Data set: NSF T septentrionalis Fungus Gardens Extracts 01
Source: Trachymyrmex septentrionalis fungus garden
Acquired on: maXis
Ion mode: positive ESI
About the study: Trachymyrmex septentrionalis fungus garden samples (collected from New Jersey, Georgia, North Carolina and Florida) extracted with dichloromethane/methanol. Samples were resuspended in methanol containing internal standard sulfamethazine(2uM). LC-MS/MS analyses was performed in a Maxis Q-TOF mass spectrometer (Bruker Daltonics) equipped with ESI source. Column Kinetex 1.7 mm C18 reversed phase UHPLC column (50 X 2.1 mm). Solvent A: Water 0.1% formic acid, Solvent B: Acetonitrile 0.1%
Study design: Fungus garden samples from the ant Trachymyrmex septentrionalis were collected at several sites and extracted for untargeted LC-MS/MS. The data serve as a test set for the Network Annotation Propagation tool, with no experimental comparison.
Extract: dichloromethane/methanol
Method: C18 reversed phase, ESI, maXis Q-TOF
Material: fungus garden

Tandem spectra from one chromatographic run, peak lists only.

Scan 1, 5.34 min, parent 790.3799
197.0888 2
267.1225 36
268.1236 6
281.1028 3
369.1648 5
387.1793 100
388.1851 24
389.1842 3
404.2006 3
409.1623 93
410.1640 3

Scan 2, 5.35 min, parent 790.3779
212.9929 3
234.1143 3
263.0918 8
267.1213 41
281.0982 7
286.0975 3
369.1696 9
370.1660 3
387.1791 89
388.1864 22
389.1935 6
409.1599 100
409.3360 3
435.1627 3
451.0267 3
493.1048 3
520.0573 3
552.8070 3
577.7871 3
609.9558 3
636.1346 3
711.4593 3

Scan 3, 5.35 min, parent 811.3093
272.9514 3
286.0674 4
308.9165 3
409.1579 13
410.1560 3
418.9799 3
425.1368 100
426.0615 3
426.1379 23
427.1347 7
468.9355 4
475.2961 3
568.2441 3
581.1902 3
634.0019 3
661.2481 3
685.0631 3
737.5509 3
741.4339 3
743.2252 2
771.2460 3
791.0425 2

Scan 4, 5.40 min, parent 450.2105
184.0905 15
188.1443 23
189.1450 12
207.1228 18
220.0243 15
228.0350 19
270.1613 34
274.9978 15
288.1528 11
297.0557 11
313.9972 14
318.7963 10
324.9968 10
328.9500 8
330.1685 23
330.6592 14
331.1685 10
339.2196 12
390.1936 100
391.1827 20
431.0724 12
450.2109 89

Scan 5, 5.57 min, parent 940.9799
284.1393 55
309.9198 97
375.8419 66
412.9039 87
414.8964 100
432.9896 61
496.7105 53
579.7755 82
592.5027 61
598.0278 72
599.2964 53
619.7021 51
657.8568 90
708.9730 58
731.4907 56
733.5536 46
758.0716 53
768.5904 88
787.9384 49
821.0086 50
824.7103 49
918.7384 58

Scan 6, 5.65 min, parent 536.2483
185.1478 19
186.1303 18
188.1553 17
214.1585 72
215.1662 17
259.9983 12
296.1622 19
302.9666 17
329.0358 12
337.1045 11
352.8520 14
356.1828 35
357.1768 12
358.8872 16
388.1329 15
409.0518 12
476.2268 100
477.2511 17
478.2316 12
479.2099 18
491.0239 12
536.2416 69

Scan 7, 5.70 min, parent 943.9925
288.2221 10
292.0554 7
335.1151 9
387.2304 10
403.1721 8
477.0706 7
479.1782 6
541.2198 7
632.6757 7
690.7034 9
719.1855 6
810.3566 7
812.7884 7
822.9186 9
823.8242 7
823.8734 7
828.1569 8
832.6514 6
858.3346 7
902.0018 7
904.0184 9
943.9893 100

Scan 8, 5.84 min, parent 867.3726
273.0472 4
277.9687 3
367.1436 6
437.1919 19
438.1950 4
453.1666 100
454.1736 17
455.1648 8
456.1691 5
594.2865 3
596.0903 3
603.1208 4
613.0961 3
617.1208 4
634.7670 4
646.3812 3
707.0193 4
713.9763 3
764.7930 3
807.3143 5
814.9910 4
825.9332 4

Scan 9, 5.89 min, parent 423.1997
211.0776 5
219.0844 7
221.0405 10
223.0569 7
234.9176 11
257.0681 7
279.1803 9
281.0717 9
288.0505 10
296.7124 5
331.1768 6
342.8865 5
343.1361 7
368.8373 7
405.3459 5
423.1992 100

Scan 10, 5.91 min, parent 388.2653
209.0964 12
212.0249 13
224.1212 12
239.1051 16
243.1275 16
259.0767 14
265.1626 100
266.1555 14
304.8901 14
341.1205 8
343.2071 55
344.2085 13
369.2733 7

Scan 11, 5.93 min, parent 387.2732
181.0087 6
186.8276 3
223.1111 5
235.1123 3
243.1293 6
265.1587 6
266.1604 4
274.8983 8
284.0879 5
314.9297 4
319.7862 4
328.1565 8
329.1359 2
331.1266 6
343.2053 17
384.1624 4
387.2717 100

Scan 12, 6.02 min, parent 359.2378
211.0660 11
222.0590 13
223.0894 8
292.9604 7
301.1714 10
315.1634 10
317.1693 7
341.2404 7
342.2111 7
359.2419 100

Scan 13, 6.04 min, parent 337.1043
161.9992 7
193.0444 8
208.1660 9
213.1606 4
214.1305 9
215.0603 7
245.9211 7
256.2597 16
274.9611 3
280.2298 8
283.2594 6
284.1918 6
289.0600 8
331.2165 6
332.9191 6
333.8561 6
335.2527 5
337.1015 100

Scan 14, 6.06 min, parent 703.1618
266.1896 29
272.8921 12
273.8960 19
284.2129 13
285.0625 15
312.1777 13
326.2133 16
344.9339 16
362.1741 12
389.0461 41
391.0418 14
407.0556 100
408.0607 21
409.0617 24
428.0514 18
450.1862 15
457.2201 16
464.1556 17
500.1399 13
502.9857 16
515.3533 14
665.3636 15

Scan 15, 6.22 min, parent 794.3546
201.1548 9
243.2118 9
256.9765 10
353.2220 7
362.0711 10
375.2522 8
412.4523 12
479.4906 12
515.0627 7
536.1422 8
554.2724 9
575.9535 9
581.8896 10
609.2545 8
614.2949 8
674.3145 13
674.3744 8
734.3345 29
742.5434 8
762.0363 9
765.1686 7
794.3602 100

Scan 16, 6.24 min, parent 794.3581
235.9917 10
259.2337 7
292.2057 16
293.2491 8
298.0289 10
325.0034 7
334.1570 9
364.2603 7
417.9873 10
459.9795 7
478.2825 8
559.9456 11
592.6674 8
595.0039 7
614.2914 25
618.2545 8
674.3040 14
734.3321 60
735.3499 14
792.1036 7
792.2136 9
794.3543 100

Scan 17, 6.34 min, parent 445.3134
187.1193 3
257.0490 4
289.1135 2
314.8326 6
331.2138 5
343.2181 4
362.1973 15
363.2040 6
371.1907 4
393.2025 5
397.3108 5
418.2386 3
426.8991 6
442.3166 2
445.3119 100

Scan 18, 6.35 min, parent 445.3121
232.0870 6
243.1724 5
263.0135 3
270.0775 4
275.0723 3
275.2045 4
309.2218 3
316.7940 3
329.1967 3
362.1922 25
363.1981 5
366.1468 5
373.9114 4
378.8959 5
386.2273 3
400.2335 4
415.1917 2
427.0072 4
443.1964 2
445.3172 100

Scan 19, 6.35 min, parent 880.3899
184.0746 12
247.1513 10
313.2860 9
452.8961 7
465.9901 10
542.2501 8
590.8937 7
596.6327 8
600.5008 7
617.1721 8
618.2902 8
619.1956 8
750.1298 9
760.3517 18
761.3660 7
779.8559 8
797.2790 9
814.2119 8
820.3564 31
820.4545 8
821.4001 9
880.3893 100

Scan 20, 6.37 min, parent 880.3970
314.2840 15
346.0645 18
425.7205 14
438.2561 17
458.9233 19
462.9327 17
475.1944 14
483.1244 18
498.9981 20
502.9759 27
508.9585 15
651.8177 16
662.8577 15
736.1696 16
740.7391 17
755.2694 16
820.3821 50
820.9675 15
821.3698 20
859.2371 18
862.9606 21
880.3975 100

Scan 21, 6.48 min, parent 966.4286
341.2083 18
481.2357 19
507.0449 13
555.4037 19
695.5045 13
727.3293 15
749.0253 15
777.2414 14
786.3658 16
799.1647 14
839.0261 13
870.8353 14
895.0025 13
898.9916 15
906.3990 34
908.4147 22
923.0052 14
923.0375 14
926.3812 15
945.1201 19
963.4020 16
966.4313 100

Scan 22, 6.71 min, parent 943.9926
201.0794 11
357.9897 7
362.9386 9
373.0735 8
418.0345 7
453.2273 9
465.0313 7
473.2099 10
485.0761 9
502.8642 8
581.1652 7
616.9913 9
643.6926 12
661.0927 7
746.6968 9
800.9371 10
816.8798 11
826.3945 8
839.9388 7
902.0018 9
919.2834 7
943.9893 100

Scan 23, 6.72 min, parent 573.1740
213.1602 9
229.1024 12
232.1752 11
233.0743 8
248.8862 8
265.2125 8
266.9183 7
301.9501 9
334.9037 9
363.0864 8
366.0180 12
397.1819 7
397.2668 6
401.1697 6
402.7489 6
406.8369 9
447.1804 9
451.1280 11
452.1326 9
496.9048 9
526.4095 7
573.1769 100

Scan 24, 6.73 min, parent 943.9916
198.0891 16
286.7708 10
471.2806 10
472.3731 12
495.2278 11
518.3481 12
565.2281 14
565.7092 11
582.1527 11
606.1964 10
620.1830 17
631.1525 15
687.1643 12
714.3032 13
745.3084 19
755.6175 10
762.6589 11
801.8079 13
827.0085 10
900.1418 11
902.0079 12
943.9956 100

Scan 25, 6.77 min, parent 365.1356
171.0595 8
231.0760 10
232.8804 6
243.1022 9
246.1089 11
250.9273 15
263.1565 9
271.8704 8
286.1461 8
291.1715 7
298.1420 6
307.1725 8
311.2296 7
321.2063 9
345.1238 6
347.1709 6
365.1344 100

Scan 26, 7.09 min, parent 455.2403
187.0754 8
195.0918 6
238.1714 7
242.2872 7
251.1246 10
284.1551 12
290.2214 7
297.2411 6
330.8357 8
353.0458 6
360.2406 9
415.1875 7
434.2277 3
436.8366 9
437.7984 4
455.2397 100

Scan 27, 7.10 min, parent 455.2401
202.9730 7
212.1510 6
244.0809 9
260.1623 9
268.9314 4
280.2104 7
301.1602 5
304.0253 7
308.9617 10
331.2254 5
340.6929 3
353.0115 10
355.0353 8
360.0419 6
385.3043 3
421.0010 5
455.2375 100

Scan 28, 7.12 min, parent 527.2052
184.1125 10
197.0583 12
208.9754 9
284.1832 7
290.8061 6
301.1449 5
320.1265 4
341.1944 7
349.0455 3
354.1829 5
357.1562 7
361.0392 4
391.1465 11
391.1744 6
401.1179 4
402.9967 9
438.2036 4
524.3281 3
525.2964 3
527.2070 100

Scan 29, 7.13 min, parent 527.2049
167.8590 17
178.9948 9
184.0748 10
231.0946 17
241.1264 11
246.1228 18
262.1802 22
360.1388 13
371.9188 9
375.1482 10
382.8981 17
392.1478 15
403.2199 10
410.8339 17
423.1761 16
430.1715 16
440.2795 21
453.2789 9
453.9505 14
465.2345 9
484.9695 15
527.2036 100

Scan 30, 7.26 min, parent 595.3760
183.9962 8
241.1950 17
279.1539 5
287.8461 11
292.2355 6
293.2454 11
309.1804 100
310.1874 31
327.1860 5
333.2106 8
403.0508 6
404.1857 5
428.9987 7
439.2055 7
447.3101 5
467.1205 5
487.1661 5
503.3531 6
506.1876 5
561.2113 5
563.1434 5
595.3708 16

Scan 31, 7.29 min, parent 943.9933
285.1790 12
370.1585 9
383.3471 10
409.1481 11
425.1598 12
433.1280 10
471.2456 9
534.2911 12
561.0027 11
564.5035 14
611.3829 15
615.4127 11
648.2041 14
694.9689 13
698.2851 12
712.2968 12
765.0709 10
822.4175 9
887.3430 14
888.4310 11
918.4167 13
943.9914 100

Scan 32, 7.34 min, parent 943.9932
303.0791 13
319.0796 12
323.8441 12
399.1733 10
454.1209 12
512.6819 11
556.9359 13
589.3203 15
635.3212 15
652.7490 11
682.6368 12
711.3490 10
809.5466 14
830.9299 14
831.3625 13
879.8105 10
887.3657 12
901.8849 14
923.3900 10
936.7545 10
941.9796 11
943.9911 100

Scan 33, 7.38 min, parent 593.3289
165.0656 4
225.2066 5
284.9185 5
346.8319 4
357.1454 2
372.7007 2
389.1212 4
427.1284 2
430.2163 3
433.0136 4
478.1765 1
486.2093 3
498.9454 4
518.9438 4
547.3454 3
583.0425 3
591.3892 3
593.3266 100

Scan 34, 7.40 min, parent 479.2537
183.0804 23
184.0871 24
189.0547 18
205.0317 19
215.1316 13
269.9705 13
276.1865 11
276.9543 12
296.9913 10
299.0605 15
301.1785 12
310.1304 29
317.1525 29
317.9581 13
318.1558 20
350.1499 100
367.1448 14
368.1362 12
374.7975 12
386.2463 12
406.2611 15
477.3121 11

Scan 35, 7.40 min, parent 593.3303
195.1204 11
225.1068 10
227.0237 11
274.9474 10
280.1899 16
283.2674 9
287.0088 14
291.2368 11
344.8980 14
367.1323 11
371.1733 18
372.1238 13
379.1714 10
396.9323 16
416.7485 11
429.2524 15
437.2439 12
442.1056 12
469.0797 16
507.3841 12
589.3699 10
593.3301 100

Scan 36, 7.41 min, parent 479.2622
183.0804 19
183.0961 14
189.0519 95
190.0514 19
206.0407 21
208.0267 21
213.0822 19
254.1115 14
263.1270 33
301.1670 18
311.1273 14
317.1526 31
318.1588 32
327.1854 13
350.1520 100
351.1525 27
352.1410 13
366.1230 18
367.1407 44
368.1413 19
385.1606 18
479.2607 61

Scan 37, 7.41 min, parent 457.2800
165.0419 7
167.0524 10
179.0463 16
194.9331 7
201.1208 5
201.1657 6
203.1448 12
214.1320 6
229.1532 5
236.0826 5
248.8719 6
277.1605 100
277.7678 5
278.1599 13
291.0028 5
295.1711 61
296.1745 20
297.1703 4
298.1461 9
373.1478 5
377.2022 4
441.3214 8

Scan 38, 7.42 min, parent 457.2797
173.0941 5
175.1089 4
179.0558 18
203.1425 4
213.9900 5
229.1547 4
243.1723 4
244.1768 5
268.1883 5
276.8911 5
277.1616 100
278.1648 9
280.1636 4
291.9548 4
294.8750 4
295.1732 94
296.1725 10
297.1607 8
298.1916 5
298.9001 3
363.1907 4
455.4630 3

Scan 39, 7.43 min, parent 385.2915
203.1809 8
219.1670 11
223.0655 11
233.0882 10
252.0658 3
253.1637 11
267.1039 9
270.2911 14
274.9026 10
310.2653 7
325.2102 12
341.2328 8
357.2376 10
385.2945 100

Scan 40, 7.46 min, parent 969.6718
198.8618 3
252.0994 6
267.1940 3
343.2209 6
397.2015 4
464.6975 4
473.2859 4
475.2848 3
547.2501 3
560.8942 3
648.1172 3
649.3056 4
658.9712 4
810.4172 4
812.3295 4
819.6371 3
839.4720 4
894.0704 3
938.4135 6
946.5740 5
968.1229 3
969.6686 100

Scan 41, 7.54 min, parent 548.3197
189.1234 15
215.1357 21
232.0910 21
234.1466 36
269.1440 16
312.1812 27
316.1539 27
317.2259 14
320.1174 16
330.0475 15
337.9762 18
341.1814 13
359.1973 15
376.1707 20
405.1360 13
432.1300 13
435.1375 13
436.1934 18
437.1913 13
475.1142 13
488.2941 26
548.3148 100

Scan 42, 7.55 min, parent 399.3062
215.0648 8
219.0414 4
221.0627 4
229.0687 5
248.0505 4
284.1383 5
312.1347 5
320.2170 4
341.1794 13
348.0934 5
356.0802 5
357.1568 6
359.1910 17
360.0500 5
360.1938 4
361.1959 4
362.1923 6
366.2982 5
377.2016 4
378.2133 4
379.1933 4
399.3084 100

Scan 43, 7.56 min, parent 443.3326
243.2261 6
263.0638 10
267.0608 6
274.9504 9
277.9969 6
287.8430 8
290.0105 14
306.2487 7
321.8363 8
336.1362 8
337.3831 10
341.2094 7
360.2574 5
363.1824 5
375.0547 9
387.0878 5
387.9741 10
428.1773 7
443.3358 100

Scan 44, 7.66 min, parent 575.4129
217.1370 11
267.1950 16
293.1794 15
300.1613 25
303.1522 8
307.2720 17
315.2686 16
322.2813 15
325.2105 14
326.9580 12
341.1837 18
344.1363 10
355.1942 10
364.3228 42
365.3321 21
377.1973 11
379.2126 17
404.1902 11
419.1439 17
462.1953 10
573.3535 12
575.4117 100

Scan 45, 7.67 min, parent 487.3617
204.1017 4
204.9786 3
210.1167 4
232.1330 4
291.0236 4
292.1434 4
294.0276 4
300.2364 4
311.1651 4
312.2174 3
318.1027 4
340.0345 5
348.9819 4
359.1767 4
371.0861 3
377.2574 7
387.1910 3
438.6509 3
454.3114 3
464.1624 3
487.3596 100

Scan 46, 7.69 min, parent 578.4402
229.1558 7
246.9594 10
257.1069 11
261.1064 8
292.0725 13
307.2634 26
308.2679 10
316.8842 8
324.2845 8
326.9417 7
327.1393 8
357.8575 9
363.2059 9
364.3228 100
365.3206 49
390.3335 25
454.1276 7
483.1512 10
499.1248 10
519.2573 7
523.1143 10
578.4404 7

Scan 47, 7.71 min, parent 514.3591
194.0824 10
205.0440 8
208.1023 8
233.1737 10
277.0893 6
287.1677 7
305.0830 7
331.2006 6
371.2369 12
387.2415 6
389.2562 13
391.2604 13
392.1530 6
422.9504 6
447.2960 12
466.7899 6
505.3278 7
506.3408 7
511.2094 100
512.2090 58
512.2861 7
512.4368 7

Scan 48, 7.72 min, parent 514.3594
242.1256 16
255.1617 25
286.1483 11
309.2269 7
313.2000 16
317.1737 8
318.1799 15
325.2119 9
329.1982 19
333.0894 6
333.1964 12
363.3531 8
389.2461 27
393.2662 12
447.2939 19
448.3122 8
457.2907 7
481.1334 10
483.3354 12
505.3255 17
511.2152 100
512.2101 63

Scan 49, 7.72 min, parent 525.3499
224.1027 5
224.2395 6
258.9762 5
309.1979 6
312.1879 5
313.2030 6
331.2134 5
382.0316 5
389.2645 6
400.2380 4
406.8103 5
418.1685 5
429.2913 5
430.8611 6
446.0519 5
463.2569 8
489.2857 5
505.3386 8
507.3354 5
522.3566 9
522.8784 5
525.3506 100

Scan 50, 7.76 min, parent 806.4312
184.0671 15
205.1069 12
220.0986 12
266.1883 20
267.1879 13
309.2699 14
312.2013 16
330.2091 14
381.1863 17
473.2458 13
481.2240 13
492.2236 20
507.2718 22
522.2376 13
573.3709 14
590.2763 13
651.9391 13
687.3951 17
697.2429 14
746.3879 37
747.4036 19
806.4304 100

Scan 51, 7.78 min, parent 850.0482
217.1037 6
307.2168 4
378.2517 8
379.2454 5
452.9188 4
543.2233 5
549.3028 5
551.1828 6
566.0971 7
604.2521 7
647.3066 6
660.3655 6
666.3859 5
677.0078 6
695.3105 5
765.5231 4
775.0115 5
787.4289 6
808.0060 100
808.0948 6
809.0048 31
848.4703 4

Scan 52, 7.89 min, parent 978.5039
241.1171 23
264.1542 14
277.1795 16
364.2281 26
420.2343 16
458.6754 15
461.2668 15
485.2727 16
502.2001 14
509.0802 18
537.5067 15
553.5067 14
592.2389 15
648.3800 17
664.3444 18
679.3889 18
799.2746 18
801.3229 18
881.9099 16
923.4596 15
963.8673 16
978.5002 100

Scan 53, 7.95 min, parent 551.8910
277.2187 22
283.2661 19
287.1725 20
300.2788 22
310.1943 29
313.1963 16
331.1951 20
340.3222 100
341.3252 33
362.6938 21
378.0700 19
389.2473 55
447.2880 40
450.2647 21
462.9794 31
487.3336 17
497.2843 38
506.3363 18
535.2863 19
549.1949 18
549.3361 38
550.3544 28

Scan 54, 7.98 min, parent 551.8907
255.1545 5
278.1397 5
283.2684 9
293.1429 5
294.2041 5
295.2123 6
308.2303 7
316.1549 4
340.3226 100
341.3195 16
347.1865 6
367.3290 5
367.4497 4
371.2458 7
389.2462 10
423.3965 5
447.2906 14
471.3631 8
487.3243 5
491.3062 6
497.2936 14
505.3533 7

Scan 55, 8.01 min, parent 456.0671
179.9985 11
181.0009 14
182.0070 4
191.9949 21
207.0046 32
208.0046 5
228.0830 9
249.2167 4
251.1722 7
255.0970 21
257.1072 11
262.0661 7
272.0598 21
275.1115 7
289.0846 100
290.0849 7
291.0746 9
312.0055 6
312.9862 6
314.2047 7
397.2319 5
453.2714 7

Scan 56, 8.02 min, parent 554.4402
207.2088 6
234.1216 6
283.2648 31
283.3036 5
284.2602 16
299.0604 5
313.1955 5
340.3209 100
340.6938 8
341.3206 14
342.3322 7
366.3328 13
372.2418 5
409.3048 5
416.8440 6
428.6921 6
429.0972 5
467.1209 5
474.2988 6
479.2307 9
495.3094 5
554.4391 10

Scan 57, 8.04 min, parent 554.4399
217.1709 10
224.2406 5
283.2625 36
284.2712 20
298.2696 8
331.2234 6
339.2160 6
340.3211 100
341.3238 39
359.3408 7
367.3329 7
415.1354 6
433.0848 9
447.2908 8
466.3841 5
472.3677 8
494.9875 8
495.2680 7
495.3238 8
495.3473 9
515.2234 7
554.4469 9

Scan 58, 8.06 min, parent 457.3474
191.1092 4
246.0868 6
261.1269 3
289.0760 2
303.0175 5
321.2950 5
323.1986 5
325.3137 3
327.2471 5
343.1453 9
387.2507 4
404.1463 5
419.1644 3
434.2640 4
457.3510 100

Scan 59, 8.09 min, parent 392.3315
190.8433 5
192.8452 10
226.2227 8
230.9264 8
251.1732 7
281.2294 6
303.2092 12
331.2943 8
345.0527 10
363.2997 6
392.3313 100

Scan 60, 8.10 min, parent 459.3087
174.1039 4
174.1485 7
193.1199 9
227.0715 7
252.0874 7
290.0935 3
337.1963 8
344.2294 6
362.1469 5
399.2467 5
399.2776 9
421.3203 5
438.3327 5
457.2961 6
457.3488 18
459.3130 100
